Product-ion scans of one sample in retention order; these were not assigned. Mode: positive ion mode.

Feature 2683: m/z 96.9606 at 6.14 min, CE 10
++++, 50-100%	76.3138, 83.2498, 86.9490

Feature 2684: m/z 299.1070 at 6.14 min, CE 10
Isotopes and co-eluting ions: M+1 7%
++++, 50-100%	111.8929, 170.0010, 174.8565, 199.0575, 243.1446, 299.1096
+++, 15-50%	125.1320, 180.9079, 200.0294, 221.9640, 242.8754

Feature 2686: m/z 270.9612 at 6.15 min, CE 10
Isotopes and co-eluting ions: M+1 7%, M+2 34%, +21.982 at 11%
++++, 50-100%	75.0734, 180.1150
++, 4-15%	69.0008, 103.9067, 109.0025, 112.0732, 116.9519, 120.9781, 124.9866, 144.9809, 146.9754, 151.0275, 158.9150, 159.9126, 163.8487, 169.0279, 194.2240, 208.9653, 256.1299, 259.7453, 270.9620

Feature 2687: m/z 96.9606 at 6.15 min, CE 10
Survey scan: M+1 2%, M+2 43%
++++, 50-100%	65.9491
++, 4-15%	53.4569, 59.1285, 89.9237

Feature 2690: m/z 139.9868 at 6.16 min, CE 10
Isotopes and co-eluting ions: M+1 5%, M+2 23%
++++, 50-100%	70.0230, 79.4225, 79.7326, 83.1899, 85.3102, 114.2993, 117.9869, 129.1151

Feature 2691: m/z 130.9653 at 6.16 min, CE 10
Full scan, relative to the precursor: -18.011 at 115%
++++, 50-100%	128.2546

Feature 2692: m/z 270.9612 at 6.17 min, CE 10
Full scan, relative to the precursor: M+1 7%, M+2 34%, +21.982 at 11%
++++, 50-100%	114.9145, 118.9478, 126.9702, 134.0914, 144.9756, 144.9820, 146.9786, 207.9819, 237.1680
+++, 15-50%	58.9815, 116.0194, 128.0693, 191.9153, 263.8185

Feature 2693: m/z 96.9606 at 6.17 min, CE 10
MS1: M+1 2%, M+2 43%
++++, 50-100%	58.0366, 65.0383, 69.1006, 92.8580, 92.8837

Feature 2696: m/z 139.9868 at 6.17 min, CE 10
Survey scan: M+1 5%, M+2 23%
++++, 50-100%	50.3497, 74.4952
+++, 15-50%	70.2242, 100.9538, 104.5969, 111.0698

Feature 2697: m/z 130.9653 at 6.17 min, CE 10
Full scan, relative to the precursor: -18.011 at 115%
++++, 50-100%	65.8941, 68.5096, 70.4113, 72.2725, 75.2848, 76.7727, 77.1772, 89.2793, 97.9523

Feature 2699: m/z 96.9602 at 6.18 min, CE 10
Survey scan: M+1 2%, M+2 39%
++++, 50-100%	59.9971, 66.1768, 71.8321, 82.1348, 89.8527, 91.5401

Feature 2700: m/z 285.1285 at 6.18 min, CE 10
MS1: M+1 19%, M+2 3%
++++, 50-100%	76.9394, 132.9471, 145.0644, 174.8537, 236.8838, 239.8438, 241.0716, 243.8781, 285.1247
+++, 15-50%	100.0512, 143.9464, 171.8650, 184.8839, 191.0937, 199.2149

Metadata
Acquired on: Waters SYNAPT G2-S
